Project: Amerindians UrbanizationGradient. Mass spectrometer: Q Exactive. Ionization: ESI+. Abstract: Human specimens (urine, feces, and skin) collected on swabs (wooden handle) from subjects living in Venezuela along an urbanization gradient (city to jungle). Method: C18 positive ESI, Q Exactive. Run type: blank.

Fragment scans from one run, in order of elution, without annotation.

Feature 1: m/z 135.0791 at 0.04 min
93.0449: I = 100
94.0527: I = 82
135.0793: I = 68
84.0321: I = 11
107.0856: I = 3
83.0243: I = 3
95.0611: I = 3
56.0375: I = 2

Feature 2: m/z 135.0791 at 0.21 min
93.0449: I = 100
94.0527: I = 84
135.0793: I = 63
84.0321: I = 12
83.0243: I = 3
95.0607: I = 3
56.0375: I = 2

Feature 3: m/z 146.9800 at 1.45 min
123.9645: I = 100
124.0151: I = 43
64.9277: I = 16
97.0077: I = 10
105.9539: I = 10
88.9527: I = 8
122.0193: I = 7
142.0255: I = 7
84.9600: I = 6
146.9806: I = 5

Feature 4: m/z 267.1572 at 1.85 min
267.1566: I = 100
220.9068: I = 5
99.0439: I = 5
209.1170: I = 4
95.0855: I = 4
249.1470: I = 4
136.0617: I = 3
210.9211: I = 3
93.0700: I = 3
167.1066: I = 3

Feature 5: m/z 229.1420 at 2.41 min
229.1417: I = 100
95.0493: I = 8
81.0703: I = 8
123.1167: I = 7
109.0651: I = 6
165.0923: I = 6
107.0855: I = 6
109.1016: I = 6
97.0652: I = 5
84.9598: I = 5

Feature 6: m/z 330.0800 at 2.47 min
156.0116: I = 100
285.0205: I = 50
108.0445: I = 17
92.0496: I = 8
130.0167: I = 3
157.0149: I = 2
286.0219: I = 2

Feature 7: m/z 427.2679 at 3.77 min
427.2672: I = 100
232.9285: I = 22
250.9386: I = 15
202.1073: I = 3
77.9546: I = 2
74.9960: I = 2

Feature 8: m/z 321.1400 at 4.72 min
145.0645: I = 100
315.0693: I = 21

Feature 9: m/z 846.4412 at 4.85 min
119.0856: I = 100
135.0805: I = 29
415.2118: I = 12
281.1381: I = 4
107.0856: I = 4
69.0339: I = 3
120.0889: I = 3
129.0547: I = 3
147.0653: I = 2

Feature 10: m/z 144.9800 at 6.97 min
121.9662: I = 100
62.9295: I = 17
103.9556: I = 12
144.9822: I = 7

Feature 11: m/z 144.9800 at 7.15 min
121.9662: I = 100
62.9295: I = 17
103.9556: I = 12
144.9822: I = 7

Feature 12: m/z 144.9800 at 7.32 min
121.9662: I = 100
62.9295: I = 16
103.9556: I = 13
144.9823: I = 6

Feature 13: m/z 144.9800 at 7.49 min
121.9662: I = 100
62.9295: I = 15
103.9556: I = 12
144.9823: I = 6
